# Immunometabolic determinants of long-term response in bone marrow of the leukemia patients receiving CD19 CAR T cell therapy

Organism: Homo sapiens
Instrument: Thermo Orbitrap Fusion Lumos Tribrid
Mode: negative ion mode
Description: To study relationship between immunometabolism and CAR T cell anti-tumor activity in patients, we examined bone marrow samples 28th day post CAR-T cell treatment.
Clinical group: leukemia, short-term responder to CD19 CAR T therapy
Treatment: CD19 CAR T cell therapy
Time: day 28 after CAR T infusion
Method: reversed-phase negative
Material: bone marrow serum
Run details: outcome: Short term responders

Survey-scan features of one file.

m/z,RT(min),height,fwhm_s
195.0640,6.85,2.2e5,3
781.3504,6.88,7.5e5,2
728.7686,6.89,2.3e5,2
313.1195,6.93,2.4e5,3
381.0762,6.94,2.5e5,3
439.1613,6.94,2.1e5,2
482.1019,6.95,5.8e5,3
255.1350,6.95,4.4e5,2
212.0023,6.95,1.7e5,4
257.8192,6.95,6.2e5,35
205.8397,6.95,3.1e5,40
197.8080,6.95,2.9e5,7
195.8110,6.95,2.4e5,6
164.9273,6.95,2.0e5,47
185.0819,6.96,1.8e5,15
325.0964,6.97,3.5e5,3
599.2520,6.97,3.5e5,3
255.8222,6.98,6.3e5,41
538.1390,6.98,2.5e5,2
259.8161,6.98,1.8e5,44
206.0822,7.00,6.0e5,3
207.0856,7.00,4.3e5,3
158.9786,7.00,4.3e5,199
170.8333,7.00,2.2e5,44
134.8947,7.00,2.0e5,44
145.9309,7.01,7.3e5,416
255.1139,7.02,5.0e5,3
385.1017,7.02,4.1e5,3
136.0404,7.02,3.9e5,3
321.0859,7.02,3.4e5,3
136.0768,7.02,3.2e5,3
425.0475,7.02,1.9e5,2
217.1081,7.03,4.0e5,4
661.2538,7.04,9.4e5,2
211.0975,7.04,4.1e5,3
153.0194,7.04,2.9e5,8
277.0692,7.04,1.9e5,2
437.1433,7.06,3.3e5,2
245.0931,7.08,4.2e5,2
272.0539,7.08,3.6e5,3
158.0612,7.08,1.9e5,3
310.0505,7.09,4.2e5,3
718.7540,7.10,8.0e5,2
715.7460,7.10,6.1e5,3
727.7359,7.10,5.9e5,2
127.0764,7.10,4.3e5,5
261.1342,7.10,4.2e5,2
718.7272,7.10,4.2e5,2
703.2293,7.10,4.0e5,2
734.2189,7.10,3.3e5,3
738.7278,7.10,2.6e5,2
726.7374,7.10,2.4e5,2
362.1019,7.10,2.1e5,2
230.9559,7.10,2.0e5,89
229.1082,7.10,1.9e5,4
197.0819,7.12,8.4e5,2
381.0761,7.12,4.4e5,4
200.1292,7.12,1.7e5,3
359.1248,7.13,4.3e5,2
265.0846,7.13,2.5e5,3
385.1017,7.14,3.1e5,3
136.0768,7.14,2.0e5,2
231.1237,7.14,2.0e5,5
130.9926,7.15,5.0e5,61
414.9922,7.15,4.0e5,2
1288.1067,7.15,2.8e5,2
270.0695,7.15,2.7e5,2
378.0023,7.15,2.4e5,2
260.0407,7.15,2.1e5,2
485.1666,7.16,6.5e5,3
141.0921,7.16,4.0e5,2
154.9743,7.16,1.7e5,171
339.0963,7.18,6.4e5,2
321.0858,7.18,3.1e5,5
528.1348,7.18,3.0e5,2
299.1038,7.18,2.7e5,2
462.0372,7.18,2.0e5,4
203.0020,7.19,1.8e5,3
245.0489,7.20,2.7e5,3
199.0976,7.20,2.4e5,6
343.1398,7.21,2.7e5,3
257.1030,7.21,2.3e5,4
617.7376,7.22,9.4e5,3
173.0820,7.22,4.1e5,4
242.9435,7.22,2.1e5,98
194.9886,7.23,3.8e5,55
200.1292,7.23,2.1e5,2
101.9411,7.23,1.7e5,169
180.9735,7.24,5.8e5,363
156.0125,7.24,5.7e5,2
375.1197,7.24,1.7e5,3
251.0370,7.24,1.7e5,2
129.9364,7.27,1.7e5,54
144.0455,7.28,4.7e5,2
162.9988,7.28,3.3e5,46
381.0761,7.28,2.4e5,3
209.0795,7.29,5.7e5,2
585.2721,7.29,5.0e5,2
609.2698,7.29,3.1e5,2
125.0972,7.29,2.4e5,2
682.6959,7.29,1.9e5,37
309.9634,7.29,1.8e5,3
189.1133,7.30,2.3e5,3
339.0756,7.31,5.6e5,3
339.0962,7.31,4.7e5,2
230.1187,7.31,3.6e5,2
321.0858,7.31,2.5e5,2
299.1038,7.31,2.0e5,2
494.1934,7.32,3.7e5,3
345.1554,7.32,3.2e5,3
151.0401,7.34,1.9e5,3
182.9885,7.35,6.9e5,4
439.1613,7.36,2.9e5,3
512.1398,7.37,1.1e6,3
269.1506,7.37,6.3e5,3
194.0459,7.38,1.8e5,2
589.1185,7.39,1.0e6,2
611.1005,7.39,8.0e5,2
134.0611,7.39,6.0e5,2
625.0954,7.39,4.6e5,2
316.0374,7.39,3.6e5,2
352.0141,7.39,3.5e5,3
494.1934,7.39,3.3e5,3
424.0137,7.39,2.3e5,2
330.0322,7.39,2.1e5,2
384.0246,7.39,1.9e5,3
439.9860,7.39,1.9e5,2
430.0305,7.39,1.7e5,3
541.2655,7.39,1.3e6,2
437.1432,7.39,2.5e5,3
391.1377,7.39,1.7e5,2
207.0121,7.41,1.8e5,7
168.9894,7.42,3.8e5,36
227.0926,7.43,4.0e5,3
259.1186,7.43,1.6e5,8
255.1139,7.45,1.2e6,3
315.1351,7.45,1.7e5,2
313.1196,7.47,2.8e5,3
151.0764,7.49,3.4e5,3
283.1185,7.49,2.1e5,4
243.1238,7.49,1.8e5,5
165.0921,7.49,3.7e5,3
375.1197,7.50,8.4e5,3
214.1448,7.50,4.0e5,3
539.2498,7.51,6.2e5,3
380.0976,7.54,5.8e5,2
137.0244,7.55,3.4e5,5
640.3345,7.55,2.0e5,2
255.1139,7.56,8.3e5,3
541.2658,7.56,3.5e5,3
464.3019,7.57,2.7e5,2
385.1689,7.59,9.1e5,5
138.0197,7.59,4.6e5,12
362.1071,7.59,1.8e5,2
226.9949,7.60,7.2e5,52
142.9926,7.60,2.4e5,63
399.1175,7.60,2.3e5,2
313.1196,7.61,4.8e5,3
512.1398,7.61,2.2e5,2
525.2705,7.62,4.4e5,2
257.1394,7.62,3.4e5,12
273.1343,7.62,1.8e5,25
375.1197,7.63,1.2e6,2
206.9885,7.65,4.7e5,14
162.8392,7.66,2.1e5,16
222.0485,7.67,1.3e6,2
410.1084,7.67,1.0e6,2
494.1933,7.67,7.7e5,3
400.0795,7.67,6.4e5,2
344.0964,7.67,2.9e5,2
171.1027,7.68,2.4e5,6
196.9844,7.68,2.2e5,22
541.2655,7.69,4.8e5,3
160.8421,7.69,1.9e5,16
223.0954,7.70,2.3e5,3
622.3238,7.71,2.2e5,3
528.1348,7.71,8.9e5,2
539.2498,7.71,3.2e5,3
556.1298,7.71,2.2e5,2
211.0000,7.72,5.7e5,20
219.8455,7.73,2.5e5,11
464.3018,7.74,3.2e5,2
129.9364,7.74,1.8e5,18
159.1027,7.75,4.8e5,3
213.1132,7.75,2.3e5,3
610.3601,7.75,2.1e5,2
229.1445,7.75,1.7e5,10
257.0042,7.76,4.4e5,126
350.0129,7.76,3.6e5,3
173.0031,7.76,2.4e5,37
304.0073,7.76,1.9e5,3
640.3345,7.77,5.8e5,2
494.1935,7.77,5.0e5,2
241.0105,7.78,9.0e5,37
223.0199,7.78,3.1e5,72
271.0207,7.78,2.6e5,63
193.0094,7.78,2.2e5,18
135.0063,7.78,1.7e5,25
407.2078,7.79,8.8e5,2
646.3217,7.79,2.4e5,2
255.0261,7.80,4.1e5,62
203.1108,7.80,1.9e5,30
605.2388,7.85,5.9e5,2
228.1605,7.87,9.1e5,2
169.1234,7.87,2.1e5,2
389.0911,7.88,2.1e5,3
255.1139,7.90,7.1e5,2
364.1028,7.91,7.5e5,3
297.1246,7.91,3.2e5,2
259.1550,7.92,2.4e5,11
204.0665,7.92,2.1e5,2
232.9948,7.93,1.2e6,3
488.1927,7.93,4.4e5,2
511.2548,7.93,3.1e5,4
247.1371,7.93,1.9e5,34
146.9612,7.94,2.1e5,176
225.1133,7.94,2.0e5,3
119.0502,7.94,2.0e5,3
615.2464,7.94,1.9e5,2
476.1829,7.95,6.2e5,3
608.3185,7.95,1.9e5,8
467.1925,7.96,2.2e5,2
415.1977,7.97,1.1e6,2
200.1292,7.97,7.6e5,3
369.1553,7.97,6.7e5,3
211.0975,7.98,9.1e5,3
605.2977,7.98,5.1e5,3
167.1077,7.98,2.7e5,6
261.1526,7.98,2.4e5,39
259.0010,7.99,1.3e6,52
228.9906,7.99,1.3e6,9
208.9843,7.99,4.5e5,15
237.0351,7.99,3.4e5,5
253.1081,8.00,2.8e5,2
219.8455,8.00,1.7e5,8
253.1346,8.01,1.0e6,3
231.0065,8.01,4.9e5,10
297.1246,8.01,3.3e5,3
216.9927,8.02,1.9e5,38
313.1196,8.03,1.3e6,3
217.1265,8.03,1.7e5,37
235.0198,8.03,1.7e5,58
176.9978,8.04,5.2e5,20
255.1139,8.04,2.5e5,2
422.1362,8.05,2.4e5,3
204.0666,8.05,2.3e5,2
215.1287,8.06,1.3e6,2
515.2862,8.08,5.2e5,2
500.1358,8.08,2.2e5,3
775.6796,8.09,7.8e5,2
185.0015,8.09,6.0e5,3
126.9956,8.09,4.6e5,3
606.3290,8.11,8.3e5,3
255.1139,8.12,9.5e5,3
223.0976,8.12,1.6e5,6
159.1027,8.13,3.2e5,5
417.2134,8.13,2.1e5,6
528.2942,8.13,1.8e5,4
565.3018,8.16,8.3e5,4
422.1362,8.16,3.6e5,3
455.2476,8.17,3.8e5,13
227.1289,8.17,1.9e5,9
401.0880,8.18,3.4e5,2
345.0377,8.18,2.1e5,60
132.9907,8.18,2.0e5,81
273.1706,8.18,1.9e5,4
583.3127,8.19,6.4e5,2
205.0093,8.20,4.6e5,27
310.1638,8.20,2.5e5,2
331.1763,8.22,9.0e5,2
225.1497,8.22,7.5e5,3
178.2953,8.23,2.0e5,10
453.0861,8.24,1.2e6,2
498.0832,8.24,1.0e6,2
411.1196,8.24,5.3e5,2
489.1355,8.24,4.7e5,2
483.1186,8.24,4.5e5,2
461.0936,8.24,3.8e5,2
589.2998,8.24,3.5e5,2
493.0783,8.24,3.2e5,2
716.2658,8.24,2.4e5,2
624.3396,8.25,6.2e5,5
329.2335,8.26,2.4e5,5
209.0036,8.27,4.8e5,60
513.0870,8.27,3.0e5,3
165.0920,8.27,2.3e5,5
244.0412,8.27,1.9e5,3
267.0260,8.27,1.9e5,39
145.0082,8.28,2.2e5,5
224.0619,8.29,6.3e5,36
663.2314,8.29,4.0e5,12
431.2290,8.29,2.9e5,6
274.9951,8.30,7.5e5,72
511.2913,8.30,4.9e5,2
190.9935,8.30,3.1e5,69
464.3019,8.31,7.7e5,2
459.1414,8.31,2.7e5,8
294.9831,8.31,1.9e5,9
195.0072,8.31,1.9e5,24
180.9895,8.32,8.0e5,32
250.9948,8.32,5.9e5,54
377.0440,8.32,2.1e5,53
244.9854,8.32,5.8e5,35
548.2322,8.32,5.7e5,2
513.2706,8.32,4.5e5,3
269.0417,8.32,1.6e5,23
223.0001,8.33,1.1e6,23
407.2805,8.33,6.1e5,3
581.2409,8.33,5.2e5,3
303.0269,8.33,3.3e5,80
164.9969,8.33,3.1e5,92
178.2961,8.33,2.0e5,6
385.1690,8.34,2.5e5,4
174.9988,8.35,5.2e5,4
238.0775,8.35,1.8e5,38
195.1026,8.36,1.2e6,2
261.0743,8.36,5.3e5,2
253.0102,8.36,3.9e5,69
269.1394,8.36,2.1e5,2
526.2483,8.37,2.1e5,9
528.2637,8.38,6.1e5,5
627.3758,8.38,5.9e5,3
192.9894,8.39,1.1e6,47
443.1562,8.39,5.8e5,3
233.0042,8.39,3.7e5,106
317.0430,8.39,1.7e5,23
567.3498,8.40,1.0e6,66
287.0323,8.40,4.5e5,37
179.0126,8.40,2.1e5,32
571.0231,8.40,1.8e5,21
241.1446,8.41,5.3e5,3
417.2135,8.41,4.4e5,3
198.9824,8.41,2.9e5,12
234.9834,8.41,2.2e5,14
238.9948,8.42,1.1e6,11
218.9884,8.42,1.1e6,11
539.0171,8.42,1.7e5,23
260.9973,8.43,7.1e5,15
378.9842,8.43,1.7e5,11
315.0274,8.44,4.3e5,53
116.9957,8.44,4.1e5,72
283.0200,8.44,3.1e5,98
219.8454,8.44,2.2e5,39
321.0175,8.45,7.2e5,86
465.2496,8.45,6.1e5,2
311.0134,8.45,6.0e5,73
377.2098,8.45,5.9e5,10
130.9925,8.45,5.0e5,7
194.9881,8.45,4.7e5,14
507.3285,8.45,2.7e5,58
200.9979,8.45,2.4e5,89
171.0070,8.45,1.9e5,46
293.0233,8.45,1.9e5,29
268.9854,8.46,7.0e5,9
255.0063,8.46,5.8e5,50
392.0999,8.46,5.6e5,2
716.2665,8.46,5.3e5,2
191.0131,8.46,1.8e5,44
634.3343,8.46,1.6e5,21
335.0334,8.47,4.0e5,61
243.0061,8.47,3.3e5,81
231.1422,8.47,1.8e5,30
197.0031,8.48,6.1e5,34
679.2264,8.48,3.4e5,2
215.0512,8.49,1.2e6,2
273.0166,8.49,9.2e5,62
169.0082,8.49,3.0e5,44
128.9966,8.49,2.4e5,54
301.0482,8.49,2.2e5,31
499.2914,8.50,8.2e5,3
301.1196,8.50,6.5e5,3
271.0007,8.50,5.8e5,68
265.0102,8.50,5.5e5,60
157.0870,8.50,5.4e5,6
212.9973,8.50,5.3e5,32
287.2228,8.50,4.1e5,5
395.0337,8.50,3.8e5,92
422.9913,8.50,1.8e5,14
631.0239,8.50,1.7e5,17
202.9937,8.51,6.9e5,48
603.2233,8.51,5.3e5,2
299.1866,8.51,5.2e5,5
211.0187,8.52,3.0e5,33
260.9794,8.52,2.6e5,33
207.0052,8.53,4.0e5,43
269.0218,8.53,3.7e5,43
166.9927,8.53,2.5e5,51
186.9988,8.54,8.1e5,44
259.0192,8.54,1.9e5,40
303.0074,8.55,9.4e5,51
278.9878,8.56,1.3e6,5
220.9843,8.57,1.2e6,5
506.3252,8.57,9.2e5,65
213.0226,8.57,5.3e5,5
154.9926,8.57,4.5e5,48
608.3189,8.57,2.6e5,45
201.0145,8.57,1.8e5,10
257.8192,8.57,1.7e5,22
595.2896,8.58,5.3e5,24
248.9792,8.58,4.0e5,11
